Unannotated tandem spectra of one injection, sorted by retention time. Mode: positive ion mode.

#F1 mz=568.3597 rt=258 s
[568.3609,56]
[413.2650,59]
[385.2697,999]
[286.2010,45]
[218.1389,116]
[200.1283,272]
[186.1490,51]
[156.1020,508]
[145.1224,20]
[140.1434,330]
[139.0756,36]
[101.0601,22]
[86.0971,55]

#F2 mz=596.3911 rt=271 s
[596.3907,187]
[441.2958,67]
[413.3010,147]
[246.1700,74]
[156.1020,51]
[100.1125,999]
[98.0969,23]

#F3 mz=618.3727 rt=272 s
[618.3730,915]
[594.5305,28]
[491.2730,999]
[391.2202,75]
[373.2107,73]
[308.1837,52]
[308.0910,35]
[301.1511,181]
[219.8183,27]
[183.8942,22]
[178.0842,75]
[132.0200,25]
[100.1126,512]
[76.9298,24]

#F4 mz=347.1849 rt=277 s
[347.1828,999]
[329.1737,64]
[311.1623,57]
[308.0435,71]
[213.1629,54]
[183.1163,83]
[173.0968,73]
[171.0806,57]
[169.1009,100]
[163.0761,56]
[159.0806,99]
[155.0853,66]
[147.0806,138]
[145.0648,65]
[141.0702,82]
[135.0805,90]
[133.1012,81]
[133.0648,310]
[131.0856,158]
[129.0702,165]
[121.0652,84]
[119.0859,72]
[117.0701,202]
[113.0602,511]
[109.0652,150]
[107.0860,55]
[107.0498,144]
[105.0702,289]
[95.0496,164]
[93.0702,137]
[91.0548,201]
[83.0499,87]
[81.0705,103]
[81.0341,101]
[80.9485,78]
[79.0549,193]

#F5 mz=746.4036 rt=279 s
[746.4033,999]
[682.6437,25]
[542.9688,24]
[413.2119,242]
[398.1875,294]
[388.0897,22]
[370.2065,21]
[370.1566,96]
[344.1416,68]
[327.7420,23]
[308.0683,34]
[308.0356,38]
[288.0775,34]
[276.1149,121]
[248.0953,160]
[216.1362,184]
[205.0407,185]
[192.0329,108]
[153.0888,21]
[83.1068,24]

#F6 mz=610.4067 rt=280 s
[610.4067,178]
[455.3116,61]
[427.3165,112]
[260.1858,27]
[246.1704,29]
[156.1019,56]
[100.1126,999]
[98.0971,21]
[85.0893,21]

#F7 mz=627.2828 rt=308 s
[627.2834,999]
[555.2266,34]
[527.2297,211]
[515.0701,12]
[498.2028,31]
[470.2094,158]
[442.1423,25]
[429.4616,12]
[398.1509,57]
[383.1585,15]
[380.3163,68]
[370.1561,86]
[308.0568,23]
[262.8596,12]
[169.9491,12]
[116.0708,22]
[77.0154,19]
[77.0103,12]

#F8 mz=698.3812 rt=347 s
[698.3815,999]
[522.3163,88]
[452.0568,26]
[413.2109,608]
[412.2046,33]
[398.1870,355]
[384.1719,42]
[370.1563,148]
[344.1407,130]
[324.3091,22]
[288.0786,39]
[276.1142,186]
[275.0722,23]
[248.0956,247]
[216.1365,167]
[205.0406,229]
[192.0336,97]
[191.0609,28]
[177.0100,22]
[106.1071,18]
[84.0201,20]
[75.9110,18]

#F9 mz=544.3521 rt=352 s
[544.3563,498]
[485.2638,457]
[457.2927,999]
[441.2976,162]
[339.2895,281]
[184.0741,26]
[146.9819,730]
[135.1172,27]
[121.1016,29]
[109.1016,26]
[104.1077,37]
[97.1019,28]
[95.0861,42]
[86.0971,235]
[83.0861,49]
[81.0706,39]

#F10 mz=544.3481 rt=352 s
[544.3542,499]
[485.2636,507]
[457.2927,999]
[441.2974,183]
[361.2693,29]
[339.2896,354]
[184.0733,34]
[146.9794,738]
[135.1146,29]
[121.0992,37]
[109.0993,24]
[104.1052,41]
[97.0995,31]
[95.0840,47]
[86.1010,59]
[86.0950,182]
[83.0842,33]
[81.0686,26]

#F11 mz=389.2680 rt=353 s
[389.2691,999]
[371.2588,65]
[353.0026,52]
[308.0910,50]
[308.0595,66]
[252.8771,60]
[184.8884,182]
[183.0630,199]
[153.0528,63]
[77.0201,41]

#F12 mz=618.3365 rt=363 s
[618.3365,999]
[435.2464,114]
[420.2063,12]
[373.2097,167]
[349.1719,11]
[301.1823,9]
[301.1521,107]
[268.1426,16]
[268.1154,282]
[233.2706,9]
[218.1166,12]
[178.0846,23]
[168.0633,50]
[156.1028,12]
[147.9318,8]
[108.1186,7]
[78.9254,7]

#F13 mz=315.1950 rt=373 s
[315.1920,721]
[250.9013,82]
[187.1118,86]
[167.0860,105]
[159.1174,211]
[159.0802,245]
[157.1016,100]
[155.0861,132]
[145.1014,134]
[145.0650,124]
[143.0856,132]
[141.0694,146]
[141.0550,122]
[135.1169,94]
[135.0804,138]
[133.1013,139]
[133.0652,175]
[132.0573,114]
[131.0856,500]
[131.0495,313]
[129.0701,211]
[121.0650,87]
[119.0862,169]
[117.0701,508]
[113.0599,999]
[109.0651,149]
[107.0859,392]
[107.0496,587]
[105.0703,406]
[95.0861,189]
[95.0496,253]
[93.0704,463]
[91.0548,559]
[81.0704,342]
[81.0342,146]
[79.0549,696]

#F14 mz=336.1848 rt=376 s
[336.1868,118]
[331.1793,58]
[313.1688,898]
[304.1590,54]
[299.1532,90]
[295.1581,999]
[281.1424,627]
[263.1580,41]
[263.1317,533]
[237.1536,47]
[235.1374,38]
[166.1771,21]
[123.0121,50]
[105.1093,23]
[105.0015,30]

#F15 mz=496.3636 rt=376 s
[496.3611,456]
[409.2926,999]
[393.2967,173]
[184.0737,59]
[127.0756,85]
[104.1076,45]

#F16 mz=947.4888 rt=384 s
[947.4889,999]
[839.3964,16]
[800.4203,163]
[790.3793,14]
[703.3682,42]
[692.3293,17]
[687.3713,10]
[666.3452,16]
[635.3054,16]
[560.3093,192]
[553.2634,42]
[535.2551,40]
[519.2768,38]
[491.2251,120]
[435.2241,16]
[422.2207,13]
[417.2162,23]
[406.1951,91]
[388.1840,82]
[382.1749,32]
[344.1581,316]
[322.1415,248]
[309.1412,48]
[291.1318,62]
[285.1565,13]
[285.1243,11]
[247.1289,11]
[247.1054,150]
[235.1056,49]
[217.0958,14]
[212.0904,11]
[194.0799,12]
[188.0687,14]
[138.0524,43]
[120.0814,16]
[86.0971,14]

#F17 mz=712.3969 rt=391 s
[712.3968,999]
[522.3113,71]
[475.2708,12]
[413.2108,535]
[412.2014,37]
[398.1875,368]
[384.1714,23]
[370.1558,151]
[358.1583,17]
[344.1404,134]
[331.1342,19]
[330.1248,28]
[290.0948,14]
[288.0773,58]
[276.1140,165]
[248.0953,214]
[224.0233,12]
[219.0574,18]
[216.1360,247]
[205.0408,230]
[202.1209,12]
[192.0328,123]
[191.0617,25]
[188.1048,23]
[177.0595,15]
[148.0739,17]

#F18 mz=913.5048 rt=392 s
[913.5051,999]
[791.3940,25]
[766.4371,173]
[669.3817,31]
[644.3238,30]
[635.3106,16]
[621.2924,13]
[553.2657,24]
[551.2530,17]
[547.2726,14]
[535.2551,32]
[526.3265,199]
[491.2253,96]
[474.2273,17]
[406.1950,89]
[401.2451,20]
[388.1844,84]
[383.2333,24]
[382.1768,37]
[366.0729,14]
[344.1951,20]
[344.1580,232]
[309.1438,31]
[308.1025,15]
[299.1726,16]
[291.1319,43]
[288.1573,238]
[285.1231,21]
[249.0488,14]
[247.1054,114]
[235.1062,28]
[212.0916,14]
[188.0697,24]
[138.0530,37]
[128.9251,12]
[86.0971,24]

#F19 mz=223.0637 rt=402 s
[223.0633,999]
[209.0119,235]
[158.9725,140]
[149.0236,147]
[142.0546,102]
[140.9620,310]
[119.0850,102]
[116.0540,96]
[112.9671,290]
[111.0957,101]
[99.9358,126]
[78.0269,97]

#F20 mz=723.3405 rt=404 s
[723.3404,999]
[634.9019,12]
[609.2720,42]
[574.1161,14]
[566.2657,361]
[546.9464,12]
[452.1973,115]
[405.1918,13]
[389.1884,27]
[298.1386,12]
[157.1305,10]
[86.0972,18]

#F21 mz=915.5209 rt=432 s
[915.5231,999]
[796.2258,54]
[791.3901,72]
[768.4528,147]
[640.4083,73]
[585.9869,51]
[533.4200,51]
[528.3399,167]
[491.2262,164]
[417.3266,61]
[406.1941,112]
[394.4475,55]
[388.1817,85]
[380.1560,56]
[344.1574,285]
[308.1666,79]
[291.1328,67]
[290.1752,103]
[247.1066,130]

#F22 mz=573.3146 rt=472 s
[573.3148,999]
[390.2253,138]
[373.2104,82]
[369.2370,46]
[301.1525,136]
[223.0945,34]
[178.0843,34]
[156.1021,10]
[141.0520,15]

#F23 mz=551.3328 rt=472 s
[368.2437,69]
[347.1956,38]
[283.1541,501]
[183.1017,445]
[156.1020,102]
[83.0498,999]

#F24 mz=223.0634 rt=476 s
[223.0629,636]
[158.9729,529]
[140.9621,999]
[112.9677,675]
[107.1366,280]
[103.9954,307]

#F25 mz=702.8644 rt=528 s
[430.9115,35]
[362.9253,161]
[294.9394,37]
[226.9516,999]
[158.9642,515]
[90.9772,427]

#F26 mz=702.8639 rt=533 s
[468.0275,22]
[430.9133,47]
[362.9264,212]
[308.1973,21]
[294.9400,48]
[226.9517,999]
[158.9642,510]
[90.9772,428]

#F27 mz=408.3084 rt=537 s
[308.1841,40]
[298.8729,37]
[266.1734,221]
[250.1778,999]
[248.1638,86]
[236.1630,100]
[221.1750,283]
[206.1523,148]
[206.1165,43]
[192.1364,70]
[178.1201,179]
[164.1051,147]
[150.0895,136]
[136.0736,85]
[126.9255,32]
[122.0579,54]
[113.0840,36]
[108.0423,93]
[94.0268,341]
[81.0192,858]
[77.0507,41]

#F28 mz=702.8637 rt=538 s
[430.9113,43]
[362.9261,174]
[294.9396,43]
[226.9516,999]
[158.9642,478]
[91.9526,20]
[90.9772,373]

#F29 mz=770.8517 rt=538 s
[567.1585,33]
[430.9165,99]
[407.3445,31]
[377.1513,26]
[362.9270,182]
[294.9396,78]
[226.9735,48]
[226.9515,999]
[158.9642,544]
[90.9772,423]
[77.0914,23]

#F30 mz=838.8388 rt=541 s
[673.7794,22]
[546.4789,26]
[430.9146,173]
[362.9266,247]
[308.2250,36]
[294.9397,29]
[227.1858,26]
[226.9516,999]
[158.9640,374]
[90.9773,272]

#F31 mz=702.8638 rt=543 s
[430.9149,49]
[362.9266,185]
[308.2017,24]
[294.9403,39]
[226.9516,999]
[158.9642,488]
[90.9772,367]

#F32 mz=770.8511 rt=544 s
[753.2704,26]
[744.4741,23]
[677.0452,22]
[531.3696,24]
[430.9144,85]
[362.9249,192]
[348.9042,22]
[308.2097,27]
[294.9391,27]
[226.9516,999]
[158.9642,498]
[90.9772,366]

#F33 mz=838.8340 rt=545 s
[763.2755,21]
[430.9146,183]
[362.9269,276]
[294.9384,52]
[226.9516,999]
[158.9642,419]
[90.9772,315]

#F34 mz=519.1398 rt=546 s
[483.3851,58]
[432.7705,60]
[415.0381,68]
[394.3145,55]
[359.0298,96]
[344.9763,227]
[299.0617,999]
[283.0305,104]
[281.0517,231]
[167.0558,308]
[149.0453,228]
[91.0580,171]

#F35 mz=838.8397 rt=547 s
[498.9013,29]
[430.9136,152]
[362.9264,232]
[294.9388,31]
[226.9515,999]
[199.9930,23]
[158.9642,433]
[90.9772,303]

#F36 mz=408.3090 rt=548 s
[278.2112,63]
[266.1733,163]
[261.3143,45]
[250.1777,999]
[248.1625,86]
[236.1626,59]
[221.1757,259]
[220.1684,66]
[206.1519,166]
[192.1366,94]
[178.1209,166]
[164.1044,207]
[155.1913,49]
[150.0893,130]
[136.0735,114]
[122.0577,74]
[108.0424,140]
[94.0269,391]
[84.1142,37]
[81.0191,863]

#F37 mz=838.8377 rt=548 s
[460.6534,24]
[430.9150,162]
[362.9256,239]
[308.1961,26]
[294.9413,63]
[242.7273,21]
[226.9514,999]
[190.0214,22]
[158.9643,407]
[90.9772,306]
[77.0462,24]

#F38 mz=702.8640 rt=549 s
[430.9128,64]
[362.9257,160]
[294.9387,45]
[226.9514,999]
[158.9641,468]
[90.9772,386]

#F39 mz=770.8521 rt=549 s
[706.9709,22]
[430.9137,81]
[362.9266,182]
[308.1897,21]
[294.9386,39]
[226.9515,999]
[158.9642,471]
[90.9772,374]
[77.0445,22]

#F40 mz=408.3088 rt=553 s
[362.3058,48]
[360.0415,33]
[312.1543,36]
[285.9721,32]
[266.1721,151]
[250.1778,999]
[248.1624,87]
[236.1630,103]
[221.1753,255]
[220.1684,58]
[206.1509,157]
[206.1139,33]
[192.1365,120]
[178.1209,226]
[164.1045,153]
[150.0891,185]
[138.0520,46]
[136.0736,137]
[122.0580,61]
[108.0422,66]
[95.0347,40]
[94.0268,335]
[81.0191,846]
[80.0751,28]
[77.0511,48]

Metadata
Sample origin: Stachytarpheta cayennensis
Mass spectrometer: Q Exactive
Sample: material: plant; method: C18 reverse phase, positive mode, Q Exactive; latitude and longitude as deposited: 21.64 N, 158.07 W; extract: methanol-water (4:1)
Study: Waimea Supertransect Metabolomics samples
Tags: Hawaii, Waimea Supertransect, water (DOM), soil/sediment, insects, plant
